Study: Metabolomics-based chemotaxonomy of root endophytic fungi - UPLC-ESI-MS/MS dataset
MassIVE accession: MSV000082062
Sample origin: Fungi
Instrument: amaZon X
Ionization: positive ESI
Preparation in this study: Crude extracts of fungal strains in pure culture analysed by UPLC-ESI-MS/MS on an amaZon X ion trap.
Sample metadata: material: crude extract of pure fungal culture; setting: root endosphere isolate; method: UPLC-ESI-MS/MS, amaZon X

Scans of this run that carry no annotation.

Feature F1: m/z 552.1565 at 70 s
BEGIN PEAKS
310.1283 / 6
384.0284 / 4
384.9727 / 5
386.0250 / 74
386.9932 / 100
388.0133 / 21
388.9844 / 3
405.4529 / 2
406.0186 / 2
445.1230 / 2
477.2042 / 7
477.3795 / 2
478.3111 / 1
504.9498 / 1
END PEAKS

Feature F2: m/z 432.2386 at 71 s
BEGIN PEAKS
222.9623 / 6
238.9945 / 5
239.9497 / 2
266.9366 / 100
267.9428 / 12
310.0925 / 4
385.0768 / 3
386.0045 / 88
386.9773 / 27
388.0461 / 2
389.9644 / 3
404.3666 / 3
412.4163 / 4
412.9144 / 2
END PEAKS

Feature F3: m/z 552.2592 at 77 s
BEGIN PEAKS
221.9786 / 1
239.9632 / 2
310.0793 / 2
358.0104 / 2
385.0144 / 2
386.0058 / 85
386.9986 / 100
388.0050 / 31
388.9263 / 2
406.0226 / 2
406.9483 / 2
446.4614 / 2
446.9466 / 2
478.2256 / 2
END PEAKS

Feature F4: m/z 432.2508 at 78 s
BEGIN PEAKS
223.0414 / 5
238.9559 / 4
265.8467 / 2
266.9422 / 93
267.9285 / 14
308.0607 / 2
310.0977 / 3
384.9304 / 3
385.9963 / 100
387.0173 / 19
387.9611 / 4
389.9706 / 3
405.1562 / 2
415.1039 / 2
END PEAKS

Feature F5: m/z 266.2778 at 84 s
BEGIN PEAKS
221.9643 / 14
222.9255 / 36
237.9644 / 100
238.9335 / 30
241.1246 / 19
244.7696 / 12
245.9778 / 14
246.9951 / 24
247.1770 / 17
247.9882 / 26
248.9644 / 10
255.9058 / 20
256.3011 / 14
258.2287 / 9
END PEAKS

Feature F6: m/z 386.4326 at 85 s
BEGIN PEAKS
221.9450 / 38
238.9377 / 47
329.9827 / 31
339.9299 / 28
341.9446 / 33
343.9972 / 41
356.0657 / 31
357.0406 / 19
357.9508 / 100
367.1570 / 34
367.9647 / 47
368.3601 / 20
369.1678 / 72
378.4006 / 19
END PEAKS

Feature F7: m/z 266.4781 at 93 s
BEGIN PEAKS
189.0595 / 27
193.9109 / 36
200.1015 / 37
205.1357 / 27
219.0114 / 24
222.9516 / 48
230.9618 / 50
237.9213 / 72
243.8387 / 25
247.0928 / 100
247.2881 / 61
248.1059 / 86
249.0958 / 89
255.8239 / 26
END PEAKS

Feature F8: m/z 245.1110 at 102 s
BEGIN PEAKS
102.0573 / 14
120.0891 / 96
147.0821 / 11
174.9576 / 13
197.1569 / 11
200.0847 / 18
215.0629 / 25
216.1605 / 17
217.0813 / 100
223.0048 / 17
225.0223 / 29
226.0566 / 34
227.0309 / 21
227.9956 / 13
END PEAKS

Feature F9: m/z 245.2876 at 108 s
BEGIN PEAKS
120.0958 / 69
144.1254 / 10
149.0509 / 8
185.1110 / 9
186.1690 / 12
199.1090 / 17
200.0177 / 12
201.9318 / 8
215.0500 / 10
215.9709 / 12
217.0765 / 100
226.0510 / 15
227.1366 / 26
228.7726 / 8
END PEAKS

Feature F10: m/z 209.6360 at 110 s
BEGIN PEAKS
133.0844 / 21
147.1468 / 15
148.9927 / 38
158.9039 / 25
159.0573 / 18
162.9446 / 29
167.9053 / 25
176.9282 / 17
181.0911 / 29
190.0011 / 78
191.0057 / 100
191.9432 / 21
192.9449 / 20
208.0482 / 23
END PEAKS

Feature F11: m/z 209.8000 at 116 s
BEGIN PEAKS
121.1158 / 14
123.1085 / 10
123.9596 / 10
132.9892 / 10
133.9906 / 12
137.1459 / 27
144.0219 / 21
159.9589 / 12
167.0827 / 30
180.9731 / 11
188.7718 / 24
189.8772 / 20
191.0548 / 100
208.0509 / 18
END PEAKS

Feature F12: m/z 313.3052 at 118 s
BEGIN PEAKS
124.9594 / 22
173.1129 / 68
181.1025 / 34
204.1155 / 22
219.0150 / 25
255.1312 / 31
270.9027 / 39
293.0893 / 37
293.9283 / 50
295.0750 / 100
296.0949 / 31
297.2220 / 27
310.7755 / 34
311.7426 / 22
END PEAKS

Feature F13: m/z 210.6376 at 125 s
BEGIN PEAKS
121.0288 / 13
123.1380 / 19
131.1155 / 10
135.1690 / 12
137.1204 / 10
165.1801 / 19
167.0620 / 12
177.0002 / 29
177.9903 / 15
181.0341 / 35
187.8220 / 15
191.0305 / 100
191.9500 / 38
200.0218 / 13
END PEAKS

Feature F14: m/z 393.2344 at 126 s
BEGIN PEAKS
113.0749 / 25
148.9785 / 74
167.0048 / 29
211.1656 / 25
251.1539 / 30
265.0701 / 29
267.1759 / 56
268.1403 / 100
269.1070 / 29
279.0149 / 26
372.2197 / 25
373.9418 / 33
375.1122 / 52
376.1321 / 35
END PEAKS

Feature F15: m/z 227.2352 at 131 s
BEGIN PEAKS
141.1055 / 4
163.1665 / 4
165.0704 / 17
166.0524 / 4
179.0532 / 7
180.9779 / 8
183.0130 / 100
183.9848 / 5
185.0511 / 4
199.1183 / 3
201.1470 / 4
207.0287 / 9
207.9204 / 6
209.0921 / 20
END PEAKS

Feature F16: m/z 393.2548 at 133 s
BEGIN PEAKS
134.0693 / 29
148.9908 / 64
166.9605 / 19
199.0718 / 17
225.1247 / 19
251.1732 / 21
268.1190 / 100
269.1414 / 31
274.2665 / 16
279.1201 / 22
349.8885 / 18
374.9644 / 25
375.2328 / 17
375.9095 / 24
END PEAKS

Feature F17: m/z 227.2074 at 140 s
BEGIN PEAKS
123.1201 / 4
150.9811 / 6
165.0683 / 7
168.9908 / 3
179.1164 / 5
181.0711 / 7
183.0576 / 100
184.0375 / 4
191.8656 / 4
203.0406 / 4
207.0429 / 22
208.1580 / 5
208.9492 / 19
209.1418 / 4
END PEAKS

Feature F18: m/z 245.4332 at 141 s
BEGIN PEAKS
120.0639 / 94
130.1027 / 16
161.0595 / 9
172.1078 / 9
172.8568 / 9
187.0485 / 11
201.8531 / 10
212.0394 / 17
212.8773 / 15
217.0567 / 100
225.9347 / 17
226.9340 / 17
228.0283 / 14
243.9284 / 18
END PEAKS

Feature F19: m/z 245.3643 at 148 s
BEGIN PEAKS
100.9281 / 12
120.1001 / 100
173.1780 / 9
186.2034 / 18
201.0096 / 11
212.0478 / 14
215.0521 / 26
217.0649 / 69
224.9896 / 12
226.1006 / 9
226.8400 / 12
227.0250 / 9
232.8669 / 13
235.9042 / 15
END PEAKS

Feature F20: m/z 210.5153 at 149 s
BEGIN PEAKS
105.0490 / 10
122.9719 / 12
135.0287 / 9
146.1469 / 8
152.9658 / 9
158.9758 / 8
162.9844 / 10
165.0575 / 10
173.1156 / 8
181.0677 / 16
191.0574 / 100
192.0191 / 16
193.0845 / 8
196.7722 / 7
END PEAKS

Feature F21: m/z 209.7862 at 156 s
BEGIN PEAKS
121.1157 / 21
132.0515 / 24
137.8969 / 25
149.0326 / 38
163.0735 / 31
164.0531 / 23
180.0880 / 23
181.2204 / 33
190.1372 / 32
191.0218 / 100
191.9192 / 65
192.9882 / 18
193.9278 / 20
206.8342 / 46
END PEAKS

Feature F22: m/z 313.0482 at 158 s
BEGIN PEAKS
109.1209 / 36
123.1232 / 69
152.9479 / 36
172.2191 / 40
173.0887 / 40
219.1101 / 35
237.1668 / 43
283.8278 / 34
293.1558 / 100
293.9575 / 35
294.8482 / 48
295.0835 / 51
308.7344 / 50
311.1167 / 43
END PEAKS

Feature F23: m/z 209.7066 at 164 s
BEGIN PEAKS
105.0530 / 53
123.0839 / 70
133.0892 / 33
134.9590 / 47
145.9431 / 57
164.0854 / 62
174.1821 / 55
176.9586 / 34
180.1468 / 48
189.9682 / 26
190.9663 / 100
191.8667 / 35
193.9594 / 25
END PEAKS

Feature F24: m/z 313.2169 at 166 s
BEGIN PEAKS
109.1206 / 56
136.0260 / 38
137.0269 / 90
172.2216 / 100
177.0240 / 35
205.9788 / 35
215.0426 / 41
267.0975 / 35
293.0025 / 33
293.9890 / 78
295.0564 / 63
295.8738 / 44
296.1629 / 31
297.0114 / 37
END PEAKS

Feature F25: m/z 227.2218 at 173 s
BEGIN PEAKS
141.0073 / 7
165.0760 / 5
166.0190 / 6
178.9829 / 5
181.0842 / 3
183.0640 / 100
184.0477 / 4
188.9980 / 4
191.1273 / 5
197.0695 / 11
207.0084 / 7
207.8906 / 8
208.1189 / 5
209.0414 / 34
END PEAKS

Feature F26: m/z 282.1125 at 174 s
BEGIN PEAKS
123.0942 / 26
149.1308 / 32
150.0000 / 28
163.0361 / 37
177.1000 / 33
191.2219 / 25
205.1441 / 44
210.9535 / 30
246.2298 / 28
247.2037 / 100
262.0780 / 56
263.1672 / 89
264.0496 / 45
265.2253 / 91
END PEAKS

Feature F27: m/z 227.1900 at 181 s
BEGIN PEAKS
111.0842 / 9
120.9205 / 7
151.0833 / 6
153.9785 / 4
164.9674 / 6
176.9933 / 3
178.9888 / 4
181.1298 / 13
183.0205 / 100
184.0112 / 5
206.0091 / 4
206.9703 / 6
208.0354 / 10
209.1038 / 33
END PEAKS

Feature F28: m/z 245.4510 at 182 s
BEGIN PEAKS
120.0752 / 100
121.1031 / 15
172.9300 / 15
173.1843 / 11
186.1806 / 14
189.0239 / 13
199.1759 / 10
203.0850 / 14
213.8337 / 11
217.1072 / 89
218.0418 / 19
225.9810 / 17
228.0094 / 15
230.9164 / 11
END PEAKS

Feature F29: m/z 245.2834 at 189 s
BEGIN PEAKS
119.1279 / 16
120.0503 / 100
123.1155 / 10
134.9888 / 8
182.1298 / 9
186.2369 / 19
211.0114 / 13
215.0983 / 87
217.0795 / 84
225.0440 / 12
226.0607 / 29
226.2725 / 9
226.9944 / 26
243.0532 / 10
END PEAKS

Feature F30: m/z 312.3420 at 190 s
BEGIN PEAKS
117.0331 / 2
145.0152 / 63
146.0628 / 4
175.0811 / 6
177.0266 / 100
178.0128 / 9
188.0081 / 63
189.0150 / 3
206.0092 / 3
255.0185 / 2
292.9478 / 3
293.1456 / 3
294.0471 / 5
295.0620 / 3
END PEAKS

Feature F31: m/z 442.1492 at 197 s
BEGIN PEAKS
377.9601 / 2
405.9850 / 13
406.9748 / 2
421.9963 / 1
423.0544 / 2
423.9996 / 100
424.9876 / 28
425.9845 / 4
END PEAKS

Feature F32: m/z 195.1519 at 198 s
BEGIN PEAKS
135.0564 / 3
144.9906 / 4
146.1155 / 2
149.0339 / 43
166.1156 / 2
175.9331 / 4
177.0169 / 100
178.9283 / 2
184.9593 / 8
191.1781 / 3
END PEAKS

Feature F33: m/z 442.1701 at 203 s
BEGIN PEAKS
377.9281 / 2
405.9829 / 13
407.0115 / 3
423.0782 / 1
423.9678 / 100
424.4536 / 1
424.9692 / 27
426.0027 / 4
END PEAKS

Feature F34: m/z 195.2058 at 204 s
BEGIN PEAKS
110.0841 / 3
117.0768 / 23
133.1465 / 2
134.9568 / 2
149.0110 / 86
150.0523 / 3
152.9578 / 3
153.8644 / 2
164.8340 / 4
165.1693 / 3
166.1413 / 2
175.9266 / 9
176.9846 / 100
178.9891 / 3
END PEAKS

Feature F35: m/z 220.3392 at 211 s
BEGIN PEAKS
159.0809 / 63
161.1355 / 100
175.0757 / 31
176.0598 / 32
177.0505 / 18
189.0841 / 15
190.0532 / 13
199.8347 / 14
200.1660 / 22
200.9954 / 37
202.0630 / 40
203.0319 / 47
205.1041 / 14
END PEAKS

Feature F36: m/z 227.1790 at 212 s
BEGIN PEAKS
128.0272 / 10
149.0326 / 5
151.0336 / 6
151.9903 / 7
165.0734 / 6
166.9916 / 7
180.0888 / 4
183.0450 / 86
194.0198 / 26
204.8355 / 5
207.0572 / 8
208.0534 / 100
209.1414 / 27
212.0116 / 19
END PEAKS

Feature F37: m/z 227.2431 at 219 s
BEGIN PEAKS
114.1059 / 5
141.0435 / 5
154.9893 / 13
165.1035 / 11
177.1526 / 5
182.9945 / 100
183.1252 / 12
184.9315 / 7
193.9682 / 11
207.0403 / 12
207.9264 / 23
208.1486 / 7
209.0814 / 44
210.0456 / 5
END PEAKS

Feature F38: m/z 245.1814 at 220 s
BEGIN PEAKS
120.1202 / 76
137.1740 / 16
161.1494 / 15
172.9242 / 20
183.9980 / 18
185.0887 / 15
187.0598 / 26
200.0567 / 20
215.1525 / 19
217.0407 / 100
225.0004 / 35
226.0548 / 51
226.9594 / 20
235.0534 / 16
END PEAKS

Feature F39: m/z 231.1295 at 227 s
BEGIN PEAKS
115.0450 / 7
128.0232 / 5
142.9633 / 2
173.0673 / 2
181.0891 / 7
182.1098 / 3
183.9738 / 7
185.1162 / 3
195.9796 / 12
196.1419 / 2
201.0399 / 13
201.9707 / 2
203.0338 / 5
213.0286 / 100
END PEAKS

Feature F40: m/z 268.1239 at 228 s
BEGIN PEAKS
123.1006 / 5
151.0491 / 18
154.0292 / 5
168.0453 / 15
170.0213 / 14
220.1247 / 10
222.0916 / 12
223.0503 / 4
238.0809 / 9
239.1050 / 10
248.0770 / 10
249.0819 / 13
250.0831 / 100
251.0290 / 5
END PEAKS

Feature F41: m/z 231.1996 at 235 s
BEGIN PEAKS
170.0164 / 13
171.0983 / 21
172.1475 / 15
181.0214 / 59
185.0648 / 20
186.0407 / 9
198.0844 / 8
201.0721 / 19
203.1350 / 14
210.8929 / 9
212.0387 / 18
213.0410 / 100
213.8027 / 9
228.0371 / 8
END PEAKS

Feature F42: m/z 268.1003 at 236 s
BEGIN PEAKS
151.9887 / 20
168.0887 / 14
208.0388 / 12
222.0425 / 13
224.0608 / 17
230.0424 / 24
234.9630 / 14
235.9989 / 12
238.0512 / 24
248.0316 / 73
249.0428 / 52
250.1043 / 100
253.0166 / 12
263.7889 / 15
END PEAKS

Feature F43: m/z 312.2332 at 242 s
BEGIN PEAKS
117.0979 / 4
145.0337 / 67
146.0304 / 8
175.0198 / 4
177.0356 / 100
178.0320 / 9
188.0060 / 57
188.9704 / 6
205.9478 / 2
247.9929 / 2
292.0679 / 2
293.0357 / 4
294.1313 / 5
295.0622 / 5
END PEAKS

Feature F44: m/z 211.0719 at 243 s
BEGIN PEAKS
123.0492 / 35
137.0306 / 25
138.1466 / 23
149.0802 / 55
150.0762 / 50
151.0225 / 38
163.0611 / 27
165.8951 / 21
177.0161 / 35
181.0259 / 60
183.0925 / 81
191.0150 / 100
192.0149 / 36
193.0598 / 45
END PEAKS

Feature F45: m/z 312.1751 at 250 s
BEGIN PEAKS
145.0565 / 56
176.0352 / 13
177.0295 / 100
188.0091 / 60
195.0413 / 18
252.0036 / 15
265.9972 / 16
278.0358 / 13
281.0956 / 12
291.9684 / 17
292.1614 / 20
293.0663 / 40
294.0545 / 34
295.0161 / 16
END PEAKS

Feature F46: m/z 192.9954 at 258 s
BEGIN PEAKS
120.9904 / 100
130.9906 / 44
135.0845 / 91
149.9240 / 6
152.9591 / 54
163.1468 / 61
163.9981 / 31
172.8655 / 55
174.8031 / 70
END PEAKS

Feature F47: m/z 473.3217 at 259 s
BEGIN PEAKS
156.0207 / 22
244.0594 / 17
301.0620 / 28
328.0883 / 14
395.2318 / 12
396.1519 / 12
412.1538 / 37
425.1153 / 13
436.1060 / 14
438.0365 / 13
443.1482 / 24
454.1036 / 49
455.1663 / 100
456.1860 / 33
END PEAKS

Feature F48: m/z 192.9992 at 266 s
BEGIN PEAKS
145.0691 / 47
149.0844 / 25
152.9281 / 26
167.9193 / 25
173.1206 / 100
173.9296 / 31
175.8611 / 26
END PEAKS

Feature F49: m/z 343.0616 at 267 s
BEGIN PEAKS
197.0047 / 3
281.1663 / 4
282.0798 / 4
290.0916 / 3
298.1553 / 21
300.0322 / 6
307.1348 / 4
308.1001 / 37
309.0261 / 3
314.0416 / 3
323.1287 / 19
324.0903 / 17
325.1182 / 100
326.0966 / 27
END PEAKS

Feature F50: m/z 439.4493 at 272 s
BEGIN PEAKS
181.0454 / 57
236.0795 / 45
254.1016 / 36
263.0652 / 16
281.1317 / 74
285.0043 / 18
311.0566 / 43
321.0485 / 18
329.0417 / 48
339.0745 / 24
341.0666 / 19
403.1581 / 37
421.1451 / 100
422.1835 / 47
END PEAKS

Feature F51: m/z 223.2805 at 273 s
BEGIN PEAKS
108.9591 / 100
134.0533 / 30
135.0845 / 88
136.9269 / 27
147.9894 / 34
161.0527 / 97
163.1756 / 74
178.1154 / 47
179.0219 / 61
193.0170 / 36
195.1939 / 45
203.0822 / 77
204.1062 / 61
204.9907 / 49
END PEAKS

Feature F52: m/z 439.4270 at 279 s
BEGIN PEAKS
181.0112 / 68
186.0142 / 40
236.0961 / 30
254.1072 / 43
281.1214 / 89
293.0303 / 38
311.0195 / 38
321.0303 / 35
329.0168 / 57
339.0571 / 33
403.1522 / 21
421.1662 / 100
422.1731 / 57
423.1920 / 19
END PEAKS

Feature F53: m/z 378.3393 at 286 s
BEGIN PEAKS
172.0038 / 8
235.0359 / 9
248.0264 / 5
249.0126 / 7
278.1004 / 5
290.0902 / 6
305.0984 / 6
322.1109 / 5
334.0881 / 100
335.1056 / 22
359.1460 / 12
360.0549 / 11
361.1004 / 8
369.1553 / 5
END PEAKS

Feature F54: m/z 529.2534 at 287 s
BEGIN PEAKS
354.0060 / 16
355.0525 / 17
356.0971 / 20
357.0930 / 16
382.0391 / 100
383.0281 / 33
385.0307 / 65
386.0284 / 81
387.0251 / 30
480.0996 / 30
497.1976 / 18
498.0979 / 57
510.1334 / 20
511.1304 / 29
END PEAKS

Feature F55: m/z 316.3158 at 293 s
BEGIN PEAKS
116.0962 / 1
138.0809 / 5
152.0933 / 1
154.0836 / 1
164.0790 / 11
165.0290 / 13
182.0412 / 100
183.0590 / 10
194.0112 / 1
236.0970 / 22
237.1586 / 3
278.9882 / 1
279.9490 / 11
298.0907 / 2
END PEAKS

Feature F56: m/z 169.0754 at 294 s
BEGIN PEAKS
121.0824 / 32
132.8341 / 100
148.9901 / 66
END PEAKS

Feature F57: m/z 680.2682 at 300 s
BEGIN PEAKS
307.9620 / 13
334.9705 / 12
336.0728 / 27
338.0053 / 16
366.1193 / 12
366.9879 / 54
387.8875 / 15
390.9571 / 13
391.9346 / 57
483.0420 / 27
531.9949 / 13
533.0150 / 12
662.1003 / 100
663.1590 / 14
END PEAKS

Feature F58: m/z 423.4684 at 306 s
BEGIN PEAKS
170.0558 / 53
181.0358 / 24
236.1498 / 14
254.1403 / 11
277.0339 / 12
281.1130 / 46
282.1024 / 9
295.0379 / 56
313.0356 / 31
379.1557 / 10
387.1613 / 17
388.1410 / 10
405.1810 / 100
406.1575 / 37
END PEAKS

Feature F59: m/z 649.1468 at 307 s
BEGIN PEAKS
264.7406 / 9
333.9470 / 9
335.0891 / 9
336.0531 / 100
337.1445 / 10
368.1035 / 9
519.9972 / 14
612.1817 / 14
618.1532 / 9
620.1442 / 11
630.1894 / 19
630.9607 / 8
632.0417 / 17
634.8156 / 9
END PEAKS

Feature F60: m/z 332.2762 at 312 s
BEGIN PEAKS
148.0835 / 4
148.9930 / 3
152.0710 / 2
180.0173 / 100
181.0354 / 11
183.0615 / 3
196.0316 / 13
198.0766 / 7
214.0508 / 16
266.0800 / 4
278.0402 / 3
296.0808 / 82
297.1327 / 13
314.0694 / 25
END PEAKS
